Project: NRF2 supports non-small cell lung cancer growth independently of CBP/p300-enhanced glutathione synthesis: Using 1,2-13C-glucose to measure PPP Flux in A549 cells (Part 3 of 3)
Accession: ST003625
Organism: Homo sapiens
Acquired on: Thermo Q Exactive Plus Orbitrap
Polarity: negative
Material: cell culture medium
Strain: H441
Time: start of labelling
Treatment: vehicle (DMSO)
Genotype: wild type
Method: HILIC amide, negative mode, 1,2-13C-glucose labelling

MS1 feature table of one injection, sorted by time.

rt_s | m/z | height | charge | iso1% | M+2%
209 | 125.899 | 1.0e5 | - | - | -
210 | 284.990 | 2.0e5 | - | - | -
210 | 121.039 | 2.9e5 | - | - | -
210 | 116.971 | 1.0e5 | - | - | -
210 | 61.025 | 5.9e4 | - | - | -
210 | 60.031 | 1.1e5 | - | - | -
210 | 114.935 | 4.1e5 | - | - | -
210 | 95.951 | 1.6e5 | - | - | -
210 | 216.030 | 1.5e5 | - | - | -
211 | 125.899 | 1.2e5 | - | - | -
211 | 141.068 | 9.2e4 | - | - | -
211 | 347.545 | 6.9e4 | - | - | -
211 | 359.015 | 6.0e4 | - | - | -
211 | 146.907 | 1.4e5 | - | - | -
211 | 216.900 | 7.1e4 | - | - | -
211 | 116.933 | 2.0e5 | - | - | -
211 | 248.847 | 1.6e5 | - | - | -
211 | 140.962 | 1.5e5 | - | - | -
212 | 141.010 | 1.4e5 | - | - | -
212 | 249.102 | 1.2e5 | - | - | -
212 | 63.991 | 1.2e5 | - | - | -
212 | 150.066 | 7.0e4 | - | - | -
212 | 107.035 | 1.8e5 | - | - | -
212 | 118.040 | 1.1e5 | - | - | -
212 | 134.035 | 1.0e5 | - | - | -
212 | 323.296 | 6.1e4 | - | - | -
212 | 68.013 | 2.6e5 | - | - | -
212 | 116.971 | 1.0e5 | - | - | -
212 | 291.007 | 7.4e4 | - | - | -
213 | 124.050 | 2.5e5 | - | - | -
213 | 132.056 | 2.5e5 | - | - | -
213 | 92.024 | 1.7e5 | - | - | -
213 | 130.040 | 1.6e5 | - | - | -
213 | 163.061 | 1.6e5 | - | - | -
213 | 122.035 | 1.6e5 | - | - | -
213 | 136.050 | 1.4e5 | - | - | -
213 | 148.050 | 1.4e5 | - | - | -
213 | 105.045 | 1.3e5 | - | - | -
213 | 120.055 | 1.2e5 | - | - | -
213 | 175.061 | 9.2e4 | - | - | -
213 | 133.050 | 6.3e4 | - | - | -
213 | 366.993 | 1.2e5 | - | - | -
214 | 125.899 | 1.4e5 | - | - | -
214 | 93.048 | 1.3e5 | - | - | -
214 | 92.042 | 1.2e5 | - | - | -
214 | 91.036 | 1.0e5 | - | - | -
214 | 105.048 | 6.3e4 | - | - | -
214 | 154.994 | 6.0e4 | - | - | -
214 | 158.938 | 1.1e6 | - | - | -
214 | 186.099 | 1.1e6 | 1 | 8 | -
214 | 248.089 | 3.0e5 | - | - | -
214 | 246.121 | 2.9e5 | 1 | 13 | -
214 | 117.048 | 2.1e5 | - | - | -
214 | 141.010 | 2.1e5 | - | - | -
214 | 116.933 | 2.1e5 | - | - | -
214 | 248.843 | 1.3e5 | - | - | -
214 | 167.082 | 1.1e5 | - | - | -
214 | 116.042 | 1.0e5 | - | - | -
214 | 73.025 | 8.0e4 | - | - | -
214 | 154.965 | 7.8e4 | - | - | -
214 | 286.025 | 7.7e4 | - | - | -
214 | 223.067 | 6.4e4 | - | - | -
214 | 124.065 | 3.2e5 | - | - | -
214 | 221.070 | 1.7e5 | - | - | -
214 | 184.009 | 1.6e5 | - | - | -
214 | 432.083 | 1.4e5 | - | - | -
214 | 202.036 | 1.0e5 | - | - | -
214 | 355.978 | 8.9e4 | - | - | -
214 | 168.089 | 7.4e4 | - | - | -
214 | 148.065 | 6.2e4 | - | - | -
214 | 248.848 | 1.6e5 | - | - | -
214 | 125.899 | 1.5e5 | - | - | -
214 | 347.043 | 1.3e5 | - | - | -
214 | 213.982 | 9.2e4 | - | - | -
215 | 124.000 | 5.8e5 | - | - | -
215 | 63.991 | 1.7e5 | - | - | -
215 | 185.093 | 1.5e5 | - | - | -
215 | 141.091 | 6.4e4 | - | - | -
215 | 112.998 | 5.9e4 | - | - | -
215 | 109.039 | 3.1e5 | - | - | -
215 | 120.055 | 8.8e4 | - | - | -
215 | 134.035 | 1.2e5 | - | - | -
215 | 122.023 | 6.0e4 | - | - | -
215 | 186.157 | 5.7e4 | - | - | -
216 | 117.018 | 6.9e5 | - | - | -
216 | 157.544 | 8.2e4 | - | - | -
216 | 404.077 | 4.0e5 | 1 | 27 | -
216 | 140.963 | 2.1e5 | - | - | -
216 | 146.907 | 1.5e5 | - | - | -
216 | 293.176 | 9.5e4 | - | - | -
216 | 115.039 | 6.3e5 | - | - | -
216 | 342.062 | 6.3e5 | 1 | 18 | -
216 | 135.970 | 4.9e5 | - | - | -
216 | 201.534 | 3.9e5 | - | - | -
216 | 193.013 | 8.0e4 | - | - | -
217 | 171.065 | 6.3e5 | 1 | 14 | -
217 | 173.081 | 2.4e5 | - | - | -
217 | 116.933 | 2.2e5 | - | - | -
217 | 179.539 | 1.6e5 | - | - | -
217 | 121.943 | 6.6e4 | - | - | -
